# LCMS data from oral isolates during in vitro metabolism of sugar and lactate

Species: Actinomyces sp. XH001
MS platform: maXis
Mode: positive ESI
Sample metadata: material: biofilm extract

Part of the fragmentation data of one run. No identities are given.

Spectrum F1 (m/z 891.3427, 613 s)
small peaks, <5% at m/z 718.776,632.844,620.156,327.220.
mid-size peaks, 5-20% at m/z 717.305,624.026,623.026,539.986,457.986,210.899,107.968.
big peaks, >20% at m/z 622.029,271.316,270.315.

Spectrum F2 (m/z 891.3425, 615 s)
mid-size peaks, 5-20% at m/z 836.722,816.905,799.750,797.039,675.126,475.994,271.316,226.953,172.126,158.967,135.003.
big peaks, >20% at m/z 623.034,622.028,270.314.

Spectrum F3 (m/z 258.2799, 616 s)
small peaks, <5% at m/z 229.099,202.901.
mid-size peaks, 5-20% at m/z 240.266,236.233,217.158,215.923,207.052,202.952,149.057,148.984.
big peaks, >20% at m/z 258.279.

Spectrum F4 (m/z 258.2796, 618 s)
small peaks, <5% at m/z 201.116.
mid-size peaks, 5-20% at m/z 256.269,229.129,229.096,215.923,198.806,188.870,173.135,149.952,149.044,144.027,131.084,116.966.
big peaks, >20% at m/z 258.279.

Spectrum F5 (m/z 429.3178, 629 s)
mid-size peaks, 5-20% at m/z 414.206,395.989,390.279,390.201,386.753,349.181,343.193,312.295,311.306,263.940,259.023,202.926,107.966.
big peaks, >20% at m/z 429.319.

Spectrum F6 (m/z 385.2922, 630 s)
mid-size peaks, 5-20% at m/z 382.810,380.904,364.743,355.325,327.233,324.759,226.905,202.132,201.161,201.116,200.916,188.111,186.988.
big peaks, >20% at m/z 385.293.

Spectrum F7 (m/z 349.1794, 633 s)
mid-size peaks, 5-20% at m/z 347.212,322.199,310.298,307.192,303.055,291.173,257.970,247.927,200.871,184.074,181.984,179.992,158.929.
big peaks, >20% at m/z 349.178.

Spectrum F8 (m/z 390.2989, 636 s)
mid-size peaks, 5-20% at m/z 383.379,379.000,372.254,359.260,350.238,339.021,323.240,306.070,270.865,247.931,166.859,162.956,149.024.
big peaks, >20% at m/z 390.296.

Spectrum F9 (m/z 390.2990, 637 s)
small peaks, <5% at m/z 372.795,371.260,370.260,360.022,348.992,338.011,330.960,323.100,315.342,294.941,293.187,289.945,105.003.
big peaks, >20% at m/z 390.299.

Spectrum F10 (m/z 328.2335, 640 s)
mid-size peaks, 5-20% at m/z 326.385,310.307.
big peaks, >20% at m/z 328.231,326.213,287.310,286.309,285.156,284.260,281.088,234.864,186.221,182.995,134.089,119.086.

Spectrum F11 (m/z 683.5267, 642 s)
mid-size peaks, 5-20% at m/z 638.522,623.548,385.243,374.255,357.249,340.239,339.242.
big peaks, >20% at m/z 683.522,637.508,386.242,384.241,356.246,338.237,308.224.

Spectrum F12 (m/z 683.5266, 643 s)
mid-size peaks, 5-20% at m/z 638.522,386.246,385.252,340.237,339.241,326.237,322.268,308.227.
big peaks, >20% at m/z 683.520,637.519,384.244,357.251,356.245,338.237.

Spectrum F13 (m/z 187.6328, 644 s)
big peaks, >20% at m/z 182.191,150.123,149.118,145.953,134.097,128.965,111.080,109.100,106.901,101.984,97.992,95.973,95.086,89.936.

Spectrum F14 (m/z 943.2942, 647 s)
small peaks, <5% at m/z 893.388,868.204,843.732,712.734,667.783,324.285,274.879,247.026,129.099.
mid-size peaks, 5-20% at m/z 843.923,645.008,644.010.
big peaks, >20% at m/z 323.277,322.271.

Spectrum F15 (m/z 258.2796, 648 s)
mid-size peaks, 5-20% at m/z 246.101,245.121,240.273,239.138,237.151,218.942,217.147,216.903,211.101,187.069,172.931,147.119,101.954.
big peaks, >20% at m/z 258.281.

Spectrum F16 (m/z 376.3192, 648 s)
mid-size peaks, 5-20% at m/z 374.279,348.255,337.181,336.896,332.958,328.896,316.226,313.200,245.230,226.944,221.921,160.991,146.902.
big peaks, >20% at m/z 376.321.

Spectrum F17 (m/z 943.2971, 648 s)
small peaks, <5% at m/z 927.004,895.704,753.790,708.871,627.972,598.907,517.195,417.074,389.065,195.102.
mid-size peaks, 5-20% at m/z 327.223.
big peaks, >20% at m/z 644.012,323.275,322.271.

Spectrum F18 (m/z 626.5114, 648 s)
mid-size peaks, 5-20% at m/z 560.023,559.021,455.987,325.214.
big peaks, >20% at m/z 624.045,623.033,565.152,542.010,330.243,329.244,328.229,327.231,326.221,322.271.

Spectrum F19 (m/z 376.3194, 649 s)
small peaks, <5% at m/z 374.453,373.310,347.929,328.900,172.105.
mid-size peaks, 5-20% at m/z 339.194,337.210,332.069,331.218,309.201,295.198,248.978,133.100.
big peaks, >20% at m/z 376.316.

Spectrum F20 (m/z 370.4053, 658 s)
mid-size peaks, 5-20% at m/z 339.993,330.960,327.230,298.104,286.310,272.726,230.246,212.236,204.976,199.098,136.118.
big peaks, >20% at m/z 370.404,243.939,202.216.

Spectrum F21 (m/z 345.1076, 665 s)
small peaks, <5% at m/z 343.234,257.226,220.935,184.076,179.990,156.894.
mid-size peaks, 5-20% at m/z 324.665,302.159,239.887,217.100,158.962,100.072.
big peaks, >20% at m/z 345.105,156.138.

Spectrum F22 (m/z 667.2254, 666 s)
small peaks, <5% at m/z 228.919.
mid-size peaks, 5-20% at m/z 663.496,647.614,621.888,406.899,395.467,372.914,370.926,347.103,270.315,157.141,156.137.
big peaks, >20% at m/z 346.112,345.106.

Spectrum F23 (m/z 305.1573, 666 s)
mid-size peaks, 5-20% at m/z 303.227,285.227,269.224,265.206,264.231,259.199,223.093,189.163,147.078,135.115,134.923,121.102,109.100.
big peaks, >20% at m/z 305.156.

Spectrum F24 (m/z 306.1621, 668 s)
big peaks, >20% at m/z 306.164,295.290,289.246,287.240,271.246,263.055,259.241,217.164,190.911,188.152,184.882,173.125,161.135,119.087.

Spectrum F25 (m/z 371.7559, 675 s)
big peaks, >20% at m/z 369.268,360.022,351.968,348.998,338.999,328.251,322.242,310.940,296.262,291.000,243.933,237.958,211.098,105.070.

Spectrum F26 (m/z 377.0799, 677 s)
mid-size peaks, 5-20% at m/z 375.237,374.298,357.237,309.909,307.238,274.972,184.071,180.958,176.930,174.955,167.989,156.142.
big peaks, >20% at m/z 377.077,375.307.

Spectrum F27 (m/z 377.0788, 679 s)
mid-size peaks, 5-20% at m/z 374.300,339.285,337.298,336.224,319.270,293.883,276.916,256.002,236.239,157.098,148.904,136.934.
big peaks, >20% at m/z 377.076,375.301.

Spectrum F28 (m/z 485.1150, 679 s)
mid-size peaks, 5-20% at m/z 470.212,466.099,425.226,371.755,359.860,354.879,351.091,347.198,337.857,293.116,212.930,172.108.
big peaks, >20% at m/z 485.115,173.077.

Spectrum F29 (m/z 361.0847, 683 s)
small peaks, <5% at m/z 359.158,327.908,314.300,284.877,265.268,264.257,247.167,110.977.
mid-size peaks, 5-20% at m/z 361.085,305.185,174.114,173.120,116.055.
big peaks, >20% at m/z 172.115.

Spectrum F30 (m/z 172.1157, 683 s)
big peaks, >20% at m/z 168.023,165.018,158.088,135.045,132.007,130.967,125.127,122.017,118.057,116.977,116.053,115.956,112.956,92.906.

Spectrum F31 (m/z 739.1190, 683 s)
small peaks, <5% at m/z 421.031,340.922,118.049,117.056.
mid-size peaks, 5-20% at m/z 419.028,404.026,402.029,184.071,173.119.
big peaks, >20% at m/z 739.115,403.019,401.023,172.115,116.051.

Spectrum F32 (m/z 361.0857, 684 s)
small peaks, <5% at m/z 359.233,358.363,228.034,226.953,190.902,184.074,174.108,160.928,151.137,150.072,117.053.
mid-size peaks, 5-20% at m/z 173.119,116.054.
big peaks, >20% at m/z 172.115.

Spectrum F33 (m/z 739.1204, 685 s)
small peaks, <5% at m/z 540.184,419.028,405.022,399.193,184.073,118.049.
mid-size peaks, 5-20% at m/z 404.025,403.019,402.024,173.119.
big peaks, >20% at m/z 739.115,401.023,172.116,116.053.

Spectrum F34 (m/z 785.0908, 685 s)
mid-size peaks, 5-20% at m/z 785.086,783.105,782.571,767.666,449.006,448.004,444.133,340.364,185.074.
big peaks, >20% at m/z 447.000,444.999,184.074,172.116,116.054.

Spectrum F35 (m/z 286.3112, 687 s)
small peaks, <5% at m/z 268.303,225.170,214.154,213.124,185.140,175.110,171.113,159.115,159.080,149.130,136.083,121.103,95.090.
big peaks, >20% at m/z 286.310.

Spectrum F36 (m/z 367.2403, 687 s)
mid-size peaks, 5-20% at m/z 365.363,279.049,264.264,259.206,187.154,185.145,175.034,172.118,156.035,147.112,135.129,116.052,107.087.
big peaks, >20% at m/z 367.239.

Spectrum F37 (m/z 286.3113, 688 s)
small peaks, <5% at m/z 279.073,269.222,228.184,227.184,203.139,188.146,172.121,147.119,128.160,119.085,116.066,95.082.
mid-size peaks, 5-20% at m/z 105.072.
big peaks, >20% at m/z 286.309.

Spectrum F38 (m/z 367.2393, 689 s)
mid-size peaks, 5-20% at m/z 329.242,325.217,321.115,309.214,229.205,219.216,194.205,119.084,107.085.
big peaks, >20% at m/z 367.239,184.069,161.132,147.117,133.102.

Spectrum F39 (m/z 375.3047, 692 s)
mid-size peaks, 5-20% at m/z 373.268,373.041,332.222,313.327,290.993,289.922,224.925,162.139.
big peaks, >20% at m/z 375.305,313.898,300.073,292.911,239.939,184.074.

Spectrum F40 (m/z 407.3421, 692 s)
mid-size peaks, 5-20% at m/z 396.259,369.215,364.759,359.253,332.225,320.199,270.041,264.262,240.949,235.985,230.082,185.085.
big peaks, >20% at m/z 407.339,184.077.

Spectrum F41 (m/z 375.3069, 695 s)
big peaks, >20% at m/z 375.306,350.000,335.199,331.221,319.195,315.179,304.016,293.184,289.024,172.129,162.951,109.100.

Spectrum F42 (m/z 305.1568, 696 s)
mid-size peaks, 5-20% at m/z 303.220,285.227,276.952,252.100,244.911,201.144,187.146,161.127,145.099,107.136.
big peaks, >20% at m/z 305.157.

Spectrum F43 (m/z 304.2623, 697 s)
big peaks, >20% at m/z 304.262,289.258,288.247,287.224,271.925,248.210,234.953,227.917,175.158,165.976,162.142,146.934,135.043,91.053.

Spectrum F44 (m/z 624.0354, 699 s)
small peaks, <5% at m/z 624.034,455.989,415.971,413.981,395.966,393.968,351.962,331.953,269.938.
mid-size peaks, 5-20% at m/z 558.018,540.004,477.993,475.994.
big peaks, >20% at m/z 622.029.

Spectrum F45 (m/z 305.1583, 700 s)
mid-size peaks, 5-20% at m/z 303.231,302.896,287.236,286.977,285.217,270.882,213.171,212.860,204.885,199.151,175.042,156.891,91.055.
big peaks, >20% at m/z 305.156.

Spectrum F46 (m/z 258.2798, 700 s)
mid-size peaks, 5-20% at m/z 241.273,236.968,215.934,209.923,175.034,174.905,174.085,146.071,145.070,133.077,130.064,121.063.
big peaks, >20% at m/z 258.280,217.068.

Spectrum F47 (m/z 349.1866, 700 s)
mid-size peaks, 5-20% at m/z 347.186,347.094,338.996,310.221,309.222,307.193,306.269,305.239,269.237,265.952,264.267,188.966,146.105.
big peaks, >20% at m/z 349.183.

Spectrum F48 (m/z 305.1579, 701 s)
mid-size peaks, 5-20% at m/z 287.227,248.100,245.227,238.874,227.947,213.162,205.164,199.151,184.882,169.121,147.119,133.098.
big peaks, >20% at m/z 305.155,303.233.

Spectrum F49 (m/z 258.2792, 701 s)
mid-size peaks, 5-20% at m/z 247.038,235.881,217.147,215.207,214.769,171.972,156.889,127.959.
big peaks, >20% at m/z 258.278.

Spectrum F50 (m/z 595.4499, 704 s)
mid-size peaks, 5-20% at m/z 553.428,535.140,444.805,378.767,311.203,266.943,236.052,225.131,184.071,172.111,134.999.
big peaks, >20% at m/z 327.226,310.221,309.218.

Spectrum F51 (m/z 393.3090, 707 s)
mid-size peaks, 5-20% at m/z 391.317,373.964,360.003,298.001,282.278,248.982,247.928,227.219,149.025,131.090,119.083,63.893.
big peaks, >20% at m/z 393.308,226.214.

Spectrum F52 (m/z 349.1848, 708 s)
mid-size peaks, 5-20% at m/z 340.790,326.975,311.235,309.341,307.204,283.891,270.918,265.277,228.124,170.966,123.081,56.963.
big peaks, >20% at m/z 349.180,309.217.

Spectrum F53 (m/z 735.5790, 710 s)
mid-size peaks, 5-20% at m/z 733.588,731.599,655.049,591.561,590.546,589.563,445.144,337.268,185.081,158.962,125.999.
big peaks, >20% at m/z 735.570,732.593,184.072.

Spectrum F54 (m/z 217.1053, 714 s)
small peaks, <5% at m/z 196.138,177.096,174.109,168.185,160.088,140.080,137.072,133.075.
mid-size peaks, 5-20% at m/z 195.133,177.121,158.094,149.091.
big peaks, >20% at m/z 217.104,186.127.

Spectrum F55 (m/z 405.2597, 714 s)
small peaks, <5% at m/z 173.112,135.124.
mid-size peaks, 5-20% at m/z 403.316,362.140,355.167,339.267,338.277,237.108,202.040,192.180,121.100,116.053.
big peaks, >20% at m/z 337.270,172.115.

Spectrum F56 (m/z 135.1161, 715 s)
mid-size peaks, 5-20% at m/z 124.079,120.080,94.064.
big peaks, >20% at m/z 122.091,121.090,106.064.

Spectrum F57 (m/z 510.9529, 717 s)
mid-size peaks, 5-20% at m/z 384.275,372.279,370.257,356.307,355.270,348.303,336.255,325.785,310.309.
big peaks, >20% at m/z 510.950,366.267,354.269,347.794,347.294.

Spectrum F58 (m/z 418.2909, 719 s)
small peaks, <5% at m/z 412.268,401.131,380.268,361.281,353.284,310.305,309.167,161.057,90.981.
mid-size peaks, 5-20% at m/z 310.123,229.157,150.126.
big peaks, >20% at m/z 351.305,350.303.

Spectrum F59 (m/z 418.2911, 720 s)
mid-size peaks, 5-20% at m/z 416.327,416.275,398.286,378.272,359.203,352.303,350.894,342.276,336.249,247.796,164.939,159.010.
big peaks, >20% at m/z 351.305,350.300.

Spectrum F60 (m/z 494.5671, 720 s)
mid-size peaks, 5-20% at m/z 485.415,430.293,419.223,366.265,331.243,304.200,269.936,251.033,243.936,226.949,167.989,147.037.
big peaks, >20% at m/z 494.562,350.306.

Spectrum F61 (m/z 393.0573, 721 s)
mid-size peaks, 5-20% at m/z 353.246,351.300,348.802,204.087,188.966,183.017,175.121,174.116,158.952,134.064,116.052.
big peaks, >20% at m/z 393.056,350.303,172.115.

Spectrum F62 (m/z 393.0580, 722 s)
small peaks, <5% at m/z 287.018,205.086,172.145,149.020,114.040.
mid-size peaks, 5-20% at m/z 389.278,350.306,348.215,204.087,188.967,173.120.
big peaks, >20% at m/z 393.053,172.115,116.054.

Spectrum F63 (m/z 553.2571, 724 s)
mid-size peaks, 5-20% at m/z 551.603,551.354,550.621,550.506,536.504,462.065,419.204,342.814,282.270,252.266,248.219,226.954,223.120.
big peaks, >20% at m/z 553.255.

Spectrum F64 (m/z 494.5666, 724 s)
mid-size peaks, 5-20% at m/z 492.448,485.801,479.392,424.824,411.190,355.836,349.255,308.212,298.173,242.307,190.120,123.081,119.087.
big peaks, >20% at m/z 494.564.

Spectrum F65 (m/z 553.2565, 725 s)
mid-size peaks, 5-20% at m/z 551.627,550.639,550.312,536.510,513.590,485.828,483.383,343.190,273.035,264.266,220.947,201.065,168.935.
big peaks, >20% at m/z 553.256.

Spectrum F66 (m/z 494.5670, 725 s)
mid-size peaks, 5-20% at m/z 492.322,389.074,380.388,373.237,347.298,318.943,284.797,271.239,236.056,226.951,194.927,169.031,135.006.
big peaks, >20% at m/z 494.564.

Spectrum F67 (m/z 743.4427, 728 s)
mid-size peaks, 5-20% at m/z 743.447,699.024,660.588,604.564,385.214,244.978,189.166,173.114,173.081,116.052.
big peaks, >20% at m/z 384.220,383.215,184.073,172.114.

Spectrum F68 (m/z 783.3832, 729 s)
mid-size peaks, 5-20% at m/z 712.399,631.148,593.770,419.292,354.118,234.039,185.082,172.115,146.988,125.003,116.052.
big peaks, >20% at m/z 783.388,423.151,184.074.

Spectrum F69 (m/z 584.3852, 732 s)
mid-size peaks, 5-20% at m/z 565.537,337.261,301.280,300.032,295.879,283.281,270.312,196.113,168.940.
big peaks, >20% at m/z 584.379,582.542,564.529,300.290,282.278.

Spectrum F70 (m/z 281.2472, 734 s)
mid-size peaks, 5-20% at m/z 245.231,243.259,243.131,212.148,211.133,201.077,196.116,183.107,156.986,135.101,111.117,106.064.
big peaks, >20% at m/z 210.126,134.096.

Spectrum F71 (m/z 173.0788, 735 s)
mid-size peaks, 5-20% at m/z 170.948,158.098,134.011,132.074,132.003.
big peaks, >20% at m/z 173.077.

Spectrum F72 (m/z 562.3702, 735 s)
mid-size peaks, 5-20% at m/z 559.141,399.359,258.268,255.073,232.926,220.864,212.077,188.097,139.135.
big peaks, >20% at m/z 562.364,560.438,559.438,257.266,256.262.

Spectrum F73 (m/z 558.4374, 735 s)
mid-size peaks, 5-20% at m/z 556.598,482.749,421.819,323.188,265.268,262.271,257.267,144.077,140.139,137.010,123.011,116.055.
big peaks, >20% at m/z 558.437,256.263.

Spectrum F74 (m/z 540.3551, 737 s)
mid-size peaks, 5-20% at m/z 538.613,538.524,538.384,537.569,531.450,406.943,268.072,266.273,265.177,254.247,237.109,226.948,223.085.
big peaks, >20% at m/z 540.354.

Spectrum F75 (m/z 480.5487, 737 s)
mid-size peaks, 5-20% at m/z 453.265,442.131,440.135,279.232,256.295,212.907,175.037,140.140,138.127,116.055.
big peaks, >20% at m/z 480.548,441.129,439.134,172.113.

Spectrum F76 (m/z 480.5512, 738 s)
mid-size peaks, 5-20% at m/z 442.123,299.160,243.942,204.091,200.958,173.078,172.115,167.992,116.049.
big peaks, >20% at m/z 480.548,443.140,441.132,440.136,439.133.

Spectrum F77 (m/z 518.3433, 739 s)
mid-size peaks, 5-20% at m/z 515.347,486.411,480.301,479.173,477.337,472.116,470.233,451.131,450.857,435.872,355.333,173.072.
big peaks, >20% at m/z 518.340,475.312.

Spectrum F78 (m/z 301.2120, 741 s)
mid-size peaks, 5-20% at m/z 276.261,275.269,260.258,259.272,257.241,240.232,239.236,220.216,161.100,128.151,113.143.
big peaks, >20% at m/z 301.210,258.249,110.104.

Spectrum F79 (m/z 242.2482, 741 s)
small peaks, <5% at m/z 200.107.
mid-size peaks, 5-20% at m/z 203.143,181.155,175.952,135.112,114.979,112.023,111.120,111.082.
big peaks, >20% at m/z 242.248,240.195.

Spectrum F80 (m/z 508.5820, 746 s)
mid-size peaks, 5-20% at m/z 506.171,505.464,460.202,441.131,424.882,382.324,306.015,284.344,222.185,206.109,191.998,172.110,116.049.
big peaks, >20% at m/z 508.576.

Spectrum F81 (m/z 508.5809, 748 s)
mid-size peaks, 5-20% at m/z 506.175,469.331,465.245,449.244,448.793,440.150,423.320,391.303,306.025,284.287,275.197,236.965,230.110.
big peaks, >20% at m/z 508.580.

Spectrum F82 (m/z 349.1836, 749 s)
mid-size peaks, 5-20% at m/z 347.353,347.248,347.176,326.274,311.758,311.294,309.236,307.280,267.164,186.102,184.069,149.023.
big peaks, >20% at m/z 349.182,311.236.

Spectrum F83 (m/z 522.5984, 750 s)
small peaks, <5% at m/z 504.319,484.350,475.318,381.331,352.218,327.231,298.342,270.318,257.999,244.054,232.907,184.070,136.930.
big peaks, >20% at m/z 522.595.

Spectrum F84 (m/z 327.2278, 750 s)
mid-size peaks, 5-20% at m/z 325.315,293.245,287.318,286.314,285.274,283.267,262.139,213.139,203.179,201.868,167.144,149.130,135.115.
big peaks, >20% at m/z 327.226.

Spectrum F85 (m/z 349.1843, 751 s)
mid-size peaks, 5-20% at m/z 347.105,346.134,338.377,311.240,307.262,307.227,264.264,199.148,195.063,184.075,172.118,168.000,136.972.
big peaks, >20% at m/z 349.184.

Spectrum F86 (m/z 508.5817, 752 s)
mid-size peaks, 5-20% at m/z 506.559,506.354,450.265,441.290,429.373,313.986,285.217,277.182,206.102,193.103,172.116,156.082.
big peaks, >20% at m/z 508.581,249.113.

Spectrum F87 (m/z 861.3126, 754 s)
big peaks, >20% at m/z 859.310,677.556,653.558,485.107,484.117,483.106,480.548,399.197,184.072,174.110,173.117,172.116,146.983,116.053.

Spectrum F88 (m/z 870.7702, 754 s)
small peaks, <5% at m/z 499.485,499.450,493.555,492.311,400.193,315.946,274.880,173.127,128.061.
mid-size peaks, 5-20% at m/z 496.578,493.324,172.114.
big peaks, >20% at m/z 495.568,494.564.

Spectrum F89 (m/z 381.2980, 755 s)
small peaks, <5% at m/z 379.194,339.186,315.006,122.098.
mid-size peaks, 5-20% at m/z 379.279,359.773,352.177,249.223,174.113,173.124,172.114,116.053,105.069.
big peaks, >20% at m/z 381.297.

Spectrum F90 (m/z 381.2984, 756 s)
small peaks, <5% at m/z 226.948,130.064,103.054.
mid-size peaks, 5-20% at m/z 379.324,379.213,376.992,253.198,212.170,181.169,175.954,158.967,107.964,95.088.
big peaks, >20% at m/z 381.297.

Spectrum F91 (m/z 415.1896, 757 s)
small peaks, <5% at m/z 413.348,314.741,301.145,300.142,243.071,204.089,174.110,173.118,151.090,145.961,118.047.
mid-size peaks, 5-20% at m/z 172.115,116.053.
big peaks, >20% at m/z 415.188.
